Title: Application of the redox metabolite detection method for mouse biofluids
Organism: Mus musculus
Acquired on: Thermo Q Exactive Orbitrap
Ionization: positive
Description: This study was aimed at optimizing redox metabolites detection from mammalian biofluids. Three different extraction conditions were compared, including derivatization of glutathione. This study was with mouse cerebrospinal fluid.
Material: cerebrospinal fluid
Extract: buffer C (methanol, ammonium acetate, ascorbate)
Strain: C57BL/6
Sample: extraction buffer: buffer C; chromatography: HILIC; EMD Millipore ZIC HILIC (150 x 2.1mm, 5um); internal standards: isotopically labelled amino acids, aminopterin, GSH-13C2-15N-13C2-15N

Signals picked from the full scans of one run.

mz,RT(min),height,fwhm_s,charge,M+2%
156.072,6.27,2.8e6,6,-,-
192.050,6.30,4.9e5,44,1,9
164.092,6.30,2.1e5,8,-,-
312.120,6.30,1.6e5,9,1,-
150.058,6.32,1.2e6,9,1,5
138.049,6.32,9.3e5,9,-,-
133.032,6.32,2.5e5,9,-,-
188.071,6.32,2.0e5,14,1,-
205.097,6.32,1.8e5,15,-,-
155.069,6.32,1.4e5,9,-,-
158.068,6.32,1.4e5,11,-,-
109.063,6.32,9.7e4,9,-,-
189.087,6.35,7.2e5,11,1,-
130.050,6.35,3.4e5,11,-,-
211.069,6.35,2.4e5,9,-,-
172.060,6.35,1.2e5,9,-,-
74.096,6.38,4.4e6,42,-,-
114.091,6.38,5.2e5,60,-,-
190.107,6.38,4.1e5,45,1,-
203.102,6.38,8.7e4,20,-,-
170.970,6.43,5.1e5,12,-,-
139.050,6.50,4.2e5,14,-,-
244.092,6.50,1.9e5,23,-,-
112.050,6.50,1.6e5,24,-,-
138.055,6.50,9.5e4,20,-,-
74.096,6.53,3.0e6,9,-,-
74.096,6.73,4.4e6,29,-,-
229.154,6.73,2.6e5,17,1,-
284.196,6.73,1.9e5,21,-,-
182.190,6.73,9.4e4,45,-,-
174.998,6.75,7.2e5,21,1,-
451.007,6.75,3.8e5,18,1,-
185.165,6.75,2.0e5,33,1,-
204.087,6.75,1.1e5,54,-,-
282.119,6.75,9.9e4,24,-,-
196.980,6.90,8.3e4,59,-,-
456.162,6.98,9.6e4,17,-,-
120.065,7.05,9.9e4,24,-,-
170.092,7.08,2.9e5,17,1,-
77.091,7.08,1.5e5,18,-,-
124.100,7.10,6.2e5,18,-,-
135.102,7.10,4.1e5,83,-,-
128.953,7.10,2.4e5,45,-,-
118.086,7.10,2.0e5,20,-,-
74.096,7.23,3.9e6,8,-,-
135.102,7.33,4.1e5,12,-,-
190.035,7.36,7.2e5,23,1,-
208.045,7.36,5.6e5,23,-,-
253.103,7.36,4.1e5,21,1,-
263.076,7.36,2.5e5,30,-,-
115.123,7.36,1.2e5,51,-,-
90.091,7.36,9.7e4,15,-,-
122.084,7.38,4.9e6,11,-,-
230.027,7.38,1.1e6,23,1,1
225.071,7.38,8.2e5,23,1,-
104.071,7.38,2.5e5,100,-,-
144.029,7.38,2.4e5,23,-,-
252.009,7.38,1.8e5,23,-,-
121.081,7.38,1.5e5,17,-,-
75.076,7.38,1.5e5,17,-,-
116.071,7.38,1.3e5,21,-,-
246.001,7.43,9.7e4,24,-,-
135.101,7.46,4.2e5,12,-,-
136.076,7.46,1.1e5,20,-,-
182.081,7.48,4.9e5,21,1,-
74.096,7.53,5.2e6,24,-,-
192.108,7.53,1.6e6,20,-,-
174.085,7.53,3.7e5,18,-,-
145.099,7.53,3.2e5,18,-,-
236.014,7.53,2.4e5,21,1,-
170.092,7.53,2.4e5,20,-,-
165.055,7.53,1.3e5,18,-,-
191.105,7.53,1.1e5,17,-,-
130.067,7.53,1.0e5,15,-,-
130.159,7.66,1.4e6,133,1,-
114.091,7.66,4.9e5,83,-,-
135.101,7.66,4.0e5,11,-,-
74.096,7.73,3.2e6,9,-,-
122.081,7.76,9.0e5,20,1,-
104.071,7.76,2.9e5,36,-,-
74.096,7.78,4.7e6,11,-,-
209.003,7.86,8.1e5,26,1,-
135.101,7.86,3.9e5,11,-,-
395.017,7.86,2.9e5,21,1,-
148.982,7.86,1.1e5,23,-,-
224.977,7.86,9.0e4,23,-,-
214.091,7.88,9.3e4,47,-,-
162.112,7.91,1.6e6,15,1,-
203.066,7.93,2.0e5,17,-,-
135.101,7.98,4.1e5,20,-,-
423.012,7.98,1.1e5,29,-,-
160.133,8.01,1.2e5,20,-,-
175.108,8.03,1.7e5,15,-,-
181.008,8.08,2.0e5,24,-,-
172.067,8.08,9.6e4,15,-,-
212.095,8.11,2.0e6,129,-,-
237.108,8.11,2.9e5,38,1,-
339.264,8.11,1.3e5,48,-,-
114.091,8.23,4.5e5,8,-,-
183.162,8.23,9.2e4,14,-,-
189.985,8.28,8.8e4,20,-,-
135.101,8.33,3.7e5,8,-,-
164.067,8.33,1.2e5,44,-,-
74.096,8.36,5.0e6,26,-,-
205.068,8.36,6.1e5,18,1,-
277.089,8.36,1.2e5,15,-,-
276.144,8.36,9.0e4,14,-,-
139.018,8.41,1.0e5,39,-,-
74.096,8.46,6.0e6,11,-,-
194.117,8.46,5.5e5,140,-,-
135.101,8.46,3.9e5,11,-,-
111.092,8.46,2.7e5,6,-,-
194.084,8.46,1.7e5,6,-,-
238.099,8.46,1.5e5,6,-,-
240.078,8.46,1.5e5,6,-,-
118.086,8.46,1.4e5,6,-,-
128.953,8.46,1.3e5,23,-,-
476.394,8.46,8.4e4,47,-,-
255.008,8.49,9.9e4,42,-,-
120.065,8.56,3.1e5,6,-,-
214.032,8.59,1.1e6,38,-,-
263.073,8.59,3.6e5,20,1,-
123.040,8.59,1.9e5,53,-,-
292.102,8.64,1.3e5,17,-,-
120.065,8.66,7.3e5,6,-,-
132.077,8.66,3.5e5,5,-,-
310.113,8.66,2.9e5,17,1,-
332.094,8.66,2.7e5,14,1,-
274.091,8.66,1.4e5,18,-,-
111.092,8.66,1.4e5,6,-,-
230.006,8.66,9.4e4,32,-,-
493.350,8.66,9.2e4,27,-,-
261.120,8.66,8.9e4,24,-,-
135.101,8.69,4.5e5,9,-,-
104.071,8.69,3.0e5,44,-,-
294.109,8.69,2.6e5,15,-,-
175.072,8.69,2.1e5,15,-,-
213.098,8.69,1.5e5,61,-,-
312.120,8.69,1.3e5,15,-,-
521.381,8.69,9.0e4,39,-,-
248.016,8.69,8.6e4,36,-,-
441.121,8.69,8.5e4,9,-,-
306.029,8.69,8.4e4,20,-,-
441.194,8.71,2.6e5,14,1,-
463.144,8.71,2.5e5,14,1,-
441.187,8.71,2.4e5,14,1,-
149.023,8.74,3.4e5,700,-,-
211.019,8.74,1.4e5,17,-,-
307.026,8.76,3.0e5,20,1,-
441.130,8.76,2.3e5,12,-,-
236.998,8.76,1.4e5,56,-,-
187.070,8.76,1.4e5,12,-,-
97.991,8.76,1.1e5,53,-,-
178.058,8.76,9.3e4,14,-,-
441.162,8.79,4.0e7,15,1,3
74.096,8.79,6.9e6,21,1,-
120.065,8.79,7.5e5,11,1,-
110.071,8.79,2.0e5,16,-,-
572.232,8.79,1.2e5,8,-,-
391.101,8.79,1.1e5,18,-,-
106.086,8.79,1.0e5,22,-,-
302.070,8.79,9.6e4,23,-,-
165.088,8.81,7.7e6,16,-,-
156.077,8.81,4.4e6,15,1,-
118.079,8.81,1.1e6,16,-,-
125.076,8.81,4.9e5,21,-,-
164.091,8.81,1.6e5,16,-,-
435.012,8.81,8.8e4,8,-,-
221.003,8.84,6.2e5,10,1,-
164.085,8.84,3.6e5,15,-,-
379.071,8.84,1.5e5,9,-,-
419.016,8.84,1.4e5,6,-,-
395.049,8.84,9.7e4,9,-,-
397.022,8.86,1.4e5,9,-,-
418.009,8.86,9.3e4,7,-,-
219.995,8.89,5.4e5,12,1,-
302.994,8.89,2.2e5,9,-,-
571.081,8.89,1.1e5,13,-,-
403.043,8.89,9.8e4,10,-,-
234.077,8.91,5.2e5,34,-,-
298.039,8.91,2.1e5,16,-,-
281.029,8.91,1.5e5,10,-,-
396.027,8.91,1.3e5,31,-,-
180.086,8.91,1.2e5,13,-,-
263.002,8.91,9.6e4,12,-,-
255.145,8.91,9.1e4,10,-,-
132.077,8.94,2.5e7,16,1,-
74.096,8.94,5.2e6,21,-,-
203.052,8.94,3.9e6,12,1,1
232.042,8.94,2.9e6,34,1,2
387.070,8.94,1.0e6,13,1,4
133.080,8.94,1.0e6,16,1,-
230.027,8.94,5.3e5,15,1,-
104.070,8.94,4.3e5,31,-,-
244.079,8.94,3.4e5,15,-,-
386.073,8.94,2.4e5,16,-,-
133.074,8.94,2.1e5,16,-,-
114.066,8.94,1.6e5,18,-,-
149.064,8.94,1.0e5,22,-,-
90.055,8.96,1.1e6,13,-,-
94.062,8.96,3.0e5,15,-,-
566.041,8.96,2.8e5,30,-,-
382.114,8.96,2.5e5,16,-,-
191.066,8.96,2.1e5,42,-,-
233.026,8.96,1.6e5,12,-,-
398.016,8.96,1.4e5,24,-,-
406.114,8.96,1.1e5,27,-,-
132.071,8.99,1.8e5,18,-,-
460.019,8.99,9.1e4,21,-,-
351.055,9.01,8.8e4,18,-,-
199.021,9.04,2.5e7,18,1,1
148.060,9.04,2.1e6,21,-,-
276.998,9.04,1.6e6,21,1,3
192.050,9.04,1.3e6,21,1,-
258.110,9.04,5.8e5,13,-,-
399.012,9.04,5.7e5,25,1,7
214.995,9.04,3.6e5,19,1,11
240.047,9.04,3.2e5,19,1,-
166.071,9.04,1.4e5,25,-,-
198.097,9.04,9.2e4,18,-,-
383.038,9.06,9.4e6,21,1,3
361.056,9.06,3.7e6,21,-,-
382.042,9.06,2.3e6,21,-,-
375.053,9.06,1.1e6,19,1,-
360.060,9.06,9.2e5,21,-,-
178.043,9.06,6.0e5,15,1,-
373.037,9.06,5.5e5,21,1,-
743.089,9.06,3.6e5,18,1,-
461.016,9.06,3.5e5,21,1,-
144.982,9.06,3.2e5,214,-,-
368.082,9.06,2.9e5,19,1,-
210.061,9.06,2.9e5,25,-,-
348.070,9.06,2.6e5,12,-,-
146.045,9.06,2.0e5,33,-,-
559.055,9.06,1.7e5,18,2,-
560.057,9.06,1.7e5,16,-,-
550.065,9.06,1.6e5,21,-,-
742.090,9.06,1.4e5,15,-,-
142.022,9.06,1.4e5,13,-,-
173.056,9.06,1.3e5,30,-,-
156.029,9.06,1.3e5,24,-,-
377.027,9.09,1.2e5,25,-,-
130.043,9.09,9.4e4,10,-,-
288.021,9.09,9.4e4,16,-,-
113.023,9.11,1.6e5,15,-,-
111.008,9.11,1.5e5,15,-,-
368.049,9.11,1.4e5,12,2,-
375.539,9.11,1.3e5,15,-,-
380.030,9.11,1.0e5,16,-,-
177.039,9.13,8.7e6,15,-,-
141.018,9.13,2.1e6,15,-,-
129.018,9.13,1.0e6,15,1,-
174.040,9.13,9.6e5,36,-,-
194.066,9.13,8.5e5,13,1,-
372.044,9.13,5.9e5,15,2,-
95.013,9.13,5.2e5,13,1,-
362.060,9.13,4.9e5,21,1,31
376.038,9.13,4.6e5,13,2,-
377.087,9.13,3.9e5,24,-,-
255.016,9.13,3.2e5,19,-,-
159.029,9.13,1.9e5,13,-,-
468.047,9.13,1.8e5,13,2,-
323.017,9.13,1.8e5,15,-,-
377.038,9.13,1.1e5,24,-,-
85.028,9.13,1.1e5,18,-,-
417.069,9.13,9.2e4,28,-,-
378.083,9.16,1.5e6,21,1,4
284.028,9.16,1.0e6,15,2,-
126.022,9.16,9.7e5,16,-,-
237.006,9.16,3.0e5,18,-,-
435.019,9.16,3.0e5,19,1,-
147.082,9.16,2.9e5,15,-,-
415.026,9.16,1.1e5,13,-,-
217.129,9.16,8.8e4,13,-,-
467.548,9.16,8.6e4,16,-,-
394.078,9.16,8.4e4,28,-,-
500.055,9.16,8.3e4,15,-,-
375.040,9.18,9.1e5,28,-,-
567.049,9.18,7.7e5,27,1,6
551.073,9.18,5.6e5,19,1,-
147.069,9.18,2.9e5,16,-,-
130.044,9.18,2.5e5,12,-,-
148.004,9.18,1.8e5,16,-,-
147.084,9.18,1.6e5,19,-,-
256.012,9.18,1.6e5,37,-,-
129.066,9.18,1.6e5,27,-,-
130.056,9.18,1.4e5,16,-,-
147.028,9.18,1.0e5,10,-,-
74.096,9.21,2.9e6,10,-,-
391.018,9.21,7.8e5,33,-,-
135.101,9.21,6.0e5,33,-,-
416.066,9.21,2.7e5,30,-,-
209.077,9.21,2.0e5,51,-,-
575.035,9.21,1.9e5,22,-,-
147.076,9.26,7.0e7,16,1,1
84.044,9.26,2.4e6,15,1,-
171.076,9.26,4.1e5,15,1,-
102.055,9.26,1.9e5,25,-,-
131.047,9.26,1.8e5,15,-,-
120.065,9.26,1.3e5,7,-,-
130.050,9.28,5.9e7,15,1,1
101.071,9.28,6.5e5,15,-,-
114.091,9.28,6.3e5,143,-,-
148.073,9.28,5.2e5,16,-,-
281.061,9.28,2.8e5,39,1,16
392.021,9.28,1.1e5,30,-,-
214.986,9.28,9.0e4,31,-,-
151.048,9.33,1.3e5,13,-,-
581.053,9.33,1.1e5,12,1,-
169.058,9.38,8.0e5,13,1,-
302.994,9.38,1.9e5,15,-,-
267.097,9.38,1.8e5,15,-,-
120.044,9.38,1.1e5,19,-,-
152.032,9.38,9.1e4,12,-,-
365.105,9.41,2.0e6,18,1,3
397.022,9.41,1.9e5,15,1,-
191.040,9.41,8.3e4,10,-,-
221.003,9.43,7.9e5,18,1,-
360.149,9.43,1.7e5,18,1,-
236.977,9.43,9.3e4,18,-,-
419.017,9.46,1.4e5,17,1,-
412.999,9.46,1.2e5,16,-,-
237.108,9.48,2.1e5,26,1,-
381.079,9.48,1.4e5,15,-,-
74.096,9.56,4.9e6,17,-,-
435.012,9.56,1.0e5,21,-,-
162.076,9.58,3.2e5,18,-,-
180.086,9.58,1.0e5,24,-,-
227.114,9.61,5.2e5,15,1,-
139.018,9.66,1.3e5,33,-,-
154.074,9.71,7.7e5,14,-,-
139.123,9.71,3.9e5,81,-,-
106.050,9.71,2.1e5,15,-,-
113.107,9.71,1.7e5,81,-,-
111.092,9.71,1.6e5,77,-,-
146.980,9.71,1.5e5,243,-,-
448.363,9.71,1.3e5,218,-,-
136.064,9.71,1.3e5,14,-,-
128.953,9.73,1.4e5,18,-,-
135.101,9.81,4.1e5,9,-,-
198.085,9.83,1.5e5,12,-,-
193.008,9.83,1.0e5,53,-,-
184.073,9.86,1.5e5,17,-,-
139.055,9.88,2.8e5,14,-,-
74.096,9.96,5.6e6,20,-,-
176.103,9.96,8.0e5,14,1,-
159.076,9.96,6.2e5,16,-,-
174.998,9.96,3.6e5,46,-,-
236.998,9.96,2.4e5,63,-,-
451.007,9.96,1.9e5,51,-,-
473.189,9.96,1.6e5,15,1,-
156.987,9.98,2.0e5,52,-,-
469.017,9.98,1.7e5,37,-,-
144.987,9.98,1.4e5,48,-,-
382.989,9.98,9.4e4,40,-,-
166.071,10.01,1.6e6,9,-,-
367.012,10.01,9.8e4,37,1,-
74.096,10.08,8.6e6,10,1,-
148.060,10.08,9.7e5,28,1,-
156.077,10.08,9.4e5,15,1,-
241.129,10.08,9.1e5,15,1,-
132.077,10.08,2.8e5,9,-,-
102.128,10.08,2.6e5,100,-,-
184.181,10.08,8.3e4,79,-,-
255.008,10.12,6.7e5,37,-,-
135.101,10.12,4.4e5,45,-,-
212.043,10.12,2.3e5,11,-,-
459.029,10.12,1.3e5,22,-,-
256.030,10.12,1.2e5,32,-,-
253.103,10.12,9.4e4,29,-,-
276.118,10.15,1.5e6,13,1,-
192.050,10.15,8.7e5,21,1,-
441.018,10.15,1.3e5,25,-,-
463.000,10.15,9.0e4,29,-,-
166.071,10.19,2.9e6,11,1,1
210.061,10.19,1.1e6,20,1,-
233.026,10.19,8.6e5,17,1,-
385.022,10.19,1.2e5,32,1,-
401.000,10.19,1.0e5,36,-,-
481.011,10.19,1.0e5,22,-,-
74.096,10.23,5.4e6,13,-,-
120.065,10.23,1.2e5,26,-,-
256.102,10.23,1.2e5,20,-,-
251.034,10.23,8.9e4,43,-,-
231.011,10.26,2.1e5,13,-,-
165.087,10.34,4.6e5,9,-,-
365.105,10.34,4.0e5,28,1,-
232.129,10.34,2.3e5,15,-,-
278.086,10.34,1.7e5,9,-,-
235.056,10.34,1.3e5,43,-,-
231.097,10.34,9.3e4,17,-,-
182.165,10.34,9.1e4,94,-,-
209.003,10.37,1.2e5,20,-,-
210.196,10.37,9.3e4,65,-,-
249.045,10.41,5.1e5,15,-,-
277.139,10.41,2.1e5,13,1,-
271.027,10.45,1.5e5,15,-,-
74.096,10.52,4.7e6,13,-,-
139.018,10.52,1.3e5,43,-,-
196.980,10.52,1.2e5,15,-,-
